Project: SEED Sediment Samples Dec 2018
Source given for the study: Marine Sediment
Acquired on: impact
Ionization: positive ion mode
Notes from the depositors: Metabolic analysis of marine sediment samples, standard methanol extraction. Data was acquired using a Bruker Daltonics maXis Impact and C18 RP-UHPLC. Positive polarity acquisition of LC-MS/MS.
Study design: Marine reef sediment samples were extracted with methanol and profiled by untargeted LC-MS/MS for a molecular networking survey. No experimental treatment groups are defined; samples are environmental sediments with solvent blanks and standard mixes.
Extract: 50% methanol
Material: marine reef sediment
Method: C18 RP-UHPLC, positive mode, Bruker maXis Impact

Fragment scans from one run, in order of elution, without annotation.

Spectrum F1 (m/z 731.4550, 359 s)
731.453  999
729.432  90
323.257  82
728.420  44
321.243  33
262.926  31
324.270  26
133.088  24
225.147  22
132.985  20
295.230  19
155.105  18

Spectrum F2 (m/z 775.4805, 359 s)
775.481  999
323.256  47
772.455  28
321.242  25
773.454  24
322.245  21
773.938  16
133.088  15
339.253  12
363.213  12
225.146  12
772.773  10
340.259  10

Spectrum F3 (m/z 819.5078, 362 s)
819.508  999
323.257  158
817.416  35
324.261  33
816.481  30
779.364  29
817.478  28
89.060  23
321.240  21
339.259  19
133.086  14
340.251  13
305.251  11
177.109  11

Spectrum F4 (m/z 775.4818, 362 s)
775.483  999
323.259  293
772.448  89
324.262  84
773.456  82
133.089  70
305.247  62
89.061  52
177.114  48
144.077  34
322.243  32
279.235  31

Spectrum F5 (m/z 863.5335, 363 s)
863.533  999
323.259  213
324.263  53
861.512  37
860.511  22
321.246  21
177.112  20
325.271  17
859.495  17
862.014  14
767.382  14
339.259  13
89.060  13
279.236  13
322.244  13
305.246  12
158.963  12

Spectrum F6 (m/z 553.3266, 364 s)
553.326  999
339.252  101
295.231  83
323.263  68
277.217  67
151.115  36
340.252  32
551.317  32
321.244  29
550.815  29
551.819  27
165.127  26
133.091  25
85.102  25
525.291  25
226.954  24
99.045  22
542.311  21
324.264  21

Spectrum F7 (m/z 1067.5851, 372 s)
1067.584  999
602.361  161
466.237  96
748.408  94
603.364  81
902.548  68
302.176  67
448.230  57
766.421  50
449.211  50
601.378  45
767.424  34
903.553  32
301.192  29
749.412  27
467.235  27
584.359  26
154.160  25
303.180  24
450.214  22
300.210  17
137.133  17
904.559  14
284.167  13
604.365  12
768.442  12
447.242  12
1049.566  11

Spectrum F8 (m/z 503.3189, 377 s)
503.319  999
199.170  259
200.172  91
133.085  74

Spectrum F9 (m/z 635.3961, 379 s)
635.399  999
307.261  55
633.366  41
481.256  36
612.350  33
373.194  26

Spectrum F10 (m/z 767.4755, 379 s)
767.475  999
765.423  88
744.438  69
307.260  58
89.059  41
427.193  41
765.943  39
744.772  33
308.266  33
764.435  33
744.101  29
133.087  29
747.683  28
748.190  26
134.090  25
700.405  24
745.122  21
736.678  21
361.209  20
714.404  19
305.161  19
158.962  19
101.062  18

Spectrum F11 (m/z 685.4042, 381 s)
685.403  999
307.263  314
133.087  149
683.393  112
89.060  84
308.268  78
177.114  61
641.711  58
683.729  56
569.313  54
525.284  53
216.921  47
669.374  45
263.242  45
277.097  45
158.966  40
642.367  40
481.264  39
651.884  38
193.160  37
657.360  34
305.159  33
613.333  33
641.373  32
394.210  30
99.045  30
625.330  30

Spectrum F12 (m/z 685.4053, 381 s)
685.403  999
307.263  240
133.085  94
89.059  63
308.267  62
683.397  59
641.705  52
683.727  52
625.334  44
569.311  43
349.187  39
245.226  39
481.267  38
581.328  36
109.099  33
309.278  33
525.287  33
95.082  31
526.292  30
263.237  30
682.360  28
613.347  28
641.364  27
158.962  27
226.949  26
619.358  25
345.159  22
339.256  22

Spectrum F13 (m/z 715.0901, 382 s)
715.087  999
307.264  234
670.724  92
177.111  72
712.741  64
133.086  62
671.396  61
671.057  49
308.267  48
713.075  45
711.425  44
144.077  44
713.424  43
263.235  36
525.286  34
669.375  32
89.060  28
175.144  26
712.402  26
712.452  24
575.804  22
670.377  22
613.340  22
712.880  21
657.374  21
700.068  20
134.089  19
569.321  18

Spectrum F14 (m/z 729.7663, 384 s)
729.762  999
307.263  285
133.086  108
685.403  97
89.060  60
685.742  56
525.286  55
308.266  51
727.758  45
714.747  31
482.274  24
569.316  24
177.111  24
109.100  24
728.099  24
481.264  23
437.234  23
101.061  22
597.320  21
657.363  21
349.184  20
393.210  19
686.077  19
394.212  18
263.236  16
603.371  15
691.394  15
715.093  15

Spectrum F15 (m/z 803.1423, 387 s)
803.141  999
307.264  370
759.113  225
799.477  177
308.273  149
800.481  143
133.086  126
758.781  103
801.471  101
245.229  96
759.450  92
158.965  91
701.393  90
89.062  78
226.951  77
613.333  77
738.445  72

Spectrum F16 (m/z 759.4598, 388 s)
759.459  999
307.263  130
133.085  35
308.266  33
89.059  27
693.424  16
756.460  16
613.345  16
756.948  14
569.311  13
757.439  12
166.091  11
437.241  11
177.112  11
693.927  10
757.486  9
481.262  9
226.953  8
581.319  8
309.274  7
161.131  7
135.119  7
305.167  7
245.225  6
427.202  6
658.379  6
145.100  6
239.148  6

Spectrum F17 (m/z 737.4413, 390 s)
737.439  999
307.260  150
734.427  54
133.084  48
89.059  38
308.264  38
734.090  22
177.109  20
734.760  18
569.307  16
735.101  15
671.399  12
734.935  12
735.419  11
690.068  11
525.283  10
690.734  10
481.257  9
625.343  8
690.402  7
719.424  7
245.223  7
263.235  6
669.361  6
613.328  6
81.069  6
131.070  6

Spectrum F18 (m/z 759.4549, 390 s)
759.452  999
307.261  171
133.085  47
308.265  34
89.059  24
177.111  22
756.949  16
756.445  15
693.410  12
525.284  10
693.916  8
569.309  8
757.443  8
734.430  7
245.222  6
309.268  6
263.235  6
349.180  6
95.086  6
613.340  6
175.094  5
625.335  5
149.130  5
101.059  5

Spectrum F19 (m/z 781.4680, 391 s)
781.465  999
307.260  166
308.263  41
133.085  41
89.059  23
778.452  21
177.110  16
778.957  15
715.425  14
715.930  14
525.283  10
569.311  10
245.222  8
779.455  8
263.233  7
309.269  7
481.254  6
95.084  6
778.792  6
716.429  5
123.116  5

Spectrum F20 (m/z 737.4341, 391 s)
737.432  999
307.258  192
133.083  59
308.260  42
734.421  39
89.058  29
734.753  20
734.086  19
177.109  18
734.925  17
95.083  13
735.426  12
735.088  10
245.223  9
109.099  8
263.233  8
309.265  8
525.277  7
671.392  7
81.068  6
671.896  6
481.251  6
131.068  6

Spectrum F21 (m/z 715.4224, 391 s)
715.419  999
307.258  200
133.083  56
308.261  39
89.058  28
712.412  21
177.109  19
712.913  17
690.394  16
690.062  15
690.730  11
713.411  10
263.233  9
245.221  9
309.267  8
95.083  8
649.886  7
109.100  6
437.230  6

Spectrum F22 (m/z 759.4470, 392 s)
759.445  999
307.257  188
133.084  48
308.261  39
89.058  26
756.438  21
177.109  17
756.939  15
693.408  14
757.434  12
263.233  10
693.908  9
245.221  8
95.083  7
734.420  7
525.276  7
757.930  6
81.069  6
107.083  6
123.114  6
109.098  6

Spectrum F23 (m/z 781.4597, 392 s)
781.457  999
307.257  179
133.083  50
308.261  38
778.451  26
89.058  23
715.418  20
177.108  19
778.947  19
715.918  15
779.451  13
778.775  8
778.116  7
716.421  7
109.098  7
221.136  6
81.069  6
263.230  6
245.221  6
87.043  6
351.285  6
779.957  6
309.266  5

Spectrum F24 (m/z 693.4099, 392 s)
693.407  999
690.396  234
307.258  224
690.062  146
690.729  121
691.062  64
691.397  49
133.084  46
308.260  36
89.058  32
675.386  25
177.109  23
646.040  22
675.724  18
646.369  17
690.905  15
245.224  12
109.099  11
87.042  9
676.052  9
95.084  9
493.254  9
646.702  8
602.006  8
691.732  8
263.231  7
175.094  7

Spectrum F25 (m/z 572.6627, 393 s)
572.661  999
307.256  177
133.084  110
570.987  52
89.059  52
525.280  52
308.260  42
569.303  38
570.656  35
437.226  35
263.233  33
481.252  31
95.084  31
177.109  31
107.083  28
393.198  28
245.219  27
81.068  26
556.569  26
305.152  24
262.177  22
284.193  22
493.255  20
306.707  19
537.276  18
349.173  18

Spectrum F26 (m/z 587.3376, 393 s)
587.336  999
307.257  156
89.057  54
133.084  54
585.334  50
308.260  47
584.348  43
525.284  39
585.666  38
284.192  36
481.253  32
437.225  29
328.217  28
95.083  28
569.313  27
109.099  27
393.200  27
177.110  25
543.311  24
493.252  23
349.177  22
583.849  21
581.308  19
195.119  18

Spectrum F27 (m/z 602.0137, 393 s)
602.011  999
307.259  169
89.058  94
133.083  65
308.261  52
600.005  50
481.255  35
600.339  34
284.190  30
525.276  28
581.302  25
349.175  24
177.109  23
328.218  23
557.989  23
437.233  22
558.325  22
306.204  22
109.098  19
558.653  18
493.249  17
305.151  17

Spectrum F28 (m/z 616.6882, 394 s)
616.686  999
307.257  167
539.997  73
133.084  55
89.059  54
177.110  45
308.260  43
569.303  36
558.014  30
614.680  30
572.659  26
615.012  26
437.223  26
477.980  24
306.202  24
525.278  20
475.986  20
328.214  18
613.326  17
245.226  16
537.276  15
581.302  15
415.964  15
572.989  15
284.194  15

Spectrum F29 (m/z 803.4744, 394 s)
803.470  999
307.258  179
133.083  48
308.261  33
737.934  23
177.109  20
800.960  19
89.058  18
737.439  18
800.462  14
801.461  13
569.308  8
801.967  8
131.068  7
195.117  7
245.222  7
221.134  6
87.043  6
134.087  6
109.098  6
145.084  5
309.266  5
738.443  5

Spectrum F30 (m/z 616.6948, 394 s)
616.692  999
307.260  170
540.000  149
89.059  57
177.111  52
477.984  47
133.085  44
308.265  43
573.002  39
558.018  38
525.287  37
614.684  35
393.204  35
481.255  33
437.234  28
475.998  26
95.085  25
351.956  23
263.233  23
415.973  23
615.019  22
569.313  22
306.210  21
284.698  19
572.664  19
284.194  19
393.970  18
289.940  17

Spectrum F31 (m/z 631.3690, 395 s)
631.367  999
307.261  154
627.881  87
133.084  70
89.058  70
587.346  62
628.385  59
308.266  49
629.363  35
587.681  34
629.698  34
393.206  33
109.100  33
481.261  33
437.233  29
525.276  28
284.196  26
177.110  23
166.087  20
349.176  19
625.332  18
569.308  18
537.289  17
163.146  17

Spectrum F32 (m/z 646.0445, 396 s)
646.043  999
213.183  472
307.261  219
133.084  152
602.352  106
644.372  103
214.183  85
371.169  80
602.015  75
177.109  66
602.684  52
149.023  50
644.019  47
481.262  44
643.375  44
89.058  44
83.086  39
144.074  37
195.122  36
263.232  36
525.268  36
95.084  36
227.199  35
153.126  31
309.143  29

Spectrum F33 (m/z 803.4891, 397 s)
803.498  999
133.087  87
801.491  82
737.450  81
307.264  77
799.974  73
213.185  53
800.476  47
308.269  42
299.199  38
371.161  37
90.978  30
799.473  30
737.944  29
776.984  27

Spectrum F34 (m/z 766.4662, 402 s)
766.467  999
307.264  105
700.427  94
700.931  66
177.114  34
701.428  30
133.087  20
89.061  17
308.269  15
210.115  14
288.923  12
309.278  11
764.469  10
188.102  10
226.949  10
200.952  10

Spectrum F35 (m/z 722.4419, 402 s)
722.442  999
307.264  136
656.402  30
656.903  24
89.060  19
133.087  18
308.271  17
657.399  13
166.091  12
177.109  12
144.076  10
719.937  9
263.235  9
147.116  8
665.386  8
309.274  8
665.894  7
719.436  7
155.098  6
720.426  6
393.214  6
109.102  5
81.071  5

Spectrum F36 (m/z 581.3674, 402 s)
581.364  999
307.261  303
308.266  134
133.083  77
546.332  69
578.344  67
578.015  63
569.313  60
99.045  52
437.226  50
577.676  46
147.118  45
558.009  44
144.074  38
578.861  38
123.117  37
128.955  37

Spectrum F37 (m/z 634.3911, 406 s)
634.389  999
631.429  107
307.264  92
133.086  23
308.266  16
632.434  16
568.349  11
630.426  10
89.060  10
306.210  8
109.103  7
177.113  7
284.199  6
309.274  6
328.224  6
95.086  5

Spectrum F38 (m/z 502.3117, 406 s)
502.312  999
499.352  559
307.263  220
500.353  193
308.268  63
498.345  46
485.319  44
500.305  42
89.060  37
133.085  33
432.277  32
499.805  30
500.808  28
95.088  25
223.169  25
245.224  23
263.239  23
147.118  21
431.276  20
109.102  19
161.131  18
306.212  17

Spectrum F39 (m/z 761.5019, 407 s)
761.502  999
308.267  5
759.479  5

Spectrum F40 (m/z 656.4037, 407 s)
656.403  999
307.264  107
590.364  42
308.266  41
590.864  27
177.113  12
133.086  11
89.061  11
653.390  10
309.275  9
653.899  9
95.084  9
654.392  9
81.068  8
585.403  7
163.148  5
263.233  5
188.106  5

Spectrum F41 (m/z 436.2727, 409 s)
436.272  999
393.208  57
306.213  42
307.273  39
308.264  37
433.262  34
133.087  29
349.184  28

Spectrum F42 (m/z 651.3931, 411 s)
651.393  999
227.200  170
585.352  150
585.854  86
307.262  61
586.355  36
308.268  34
648.380  13
563.838  13
89.061  12
228.205  12
133.085  11
541.326  10
563.354  8
648.881  7
137.135  7
593.346  7
348.883  6

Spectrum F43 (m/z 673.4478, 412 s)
673.448  999
607.363  68
607.872  55
227.198  52
541.331  17
608.367  13
585.350  13
671.719  10
631.367  9
330.909  9
158.967  9
133.087  8
563.337  8
226.951  8
541.829  8
519.313  7
670.372  7

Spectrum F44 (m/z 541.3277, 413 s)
541.326  999
227.201  236
475.287  65
228.204  40
475.790  21
431.261  13
133.087  12
89.061  11
538.317  8
453.271  8
431.762  7

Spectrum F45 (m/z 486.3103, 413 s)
227.201  999
228.204  164
453.274  50
333.189  49

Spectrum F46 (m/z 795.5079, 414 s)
795.509  999
227.201  12
228.204  7

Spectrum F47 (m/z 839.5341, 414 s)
839.534  999
227.201  13
228.204  8

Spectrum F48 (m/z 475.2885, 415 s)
227.201  999
475.288  918
228.203  137
472.281  56
133.087  38

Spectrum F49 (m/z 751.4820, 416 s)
751.482  999
227.201  6

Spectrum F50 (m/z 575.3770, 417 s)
575.378  999
375.200  12

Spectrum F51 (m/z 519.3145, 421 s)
519.314  999
227.199  169
517.336  147
437.240  68
481.258  45
383.186  35
228.207  30
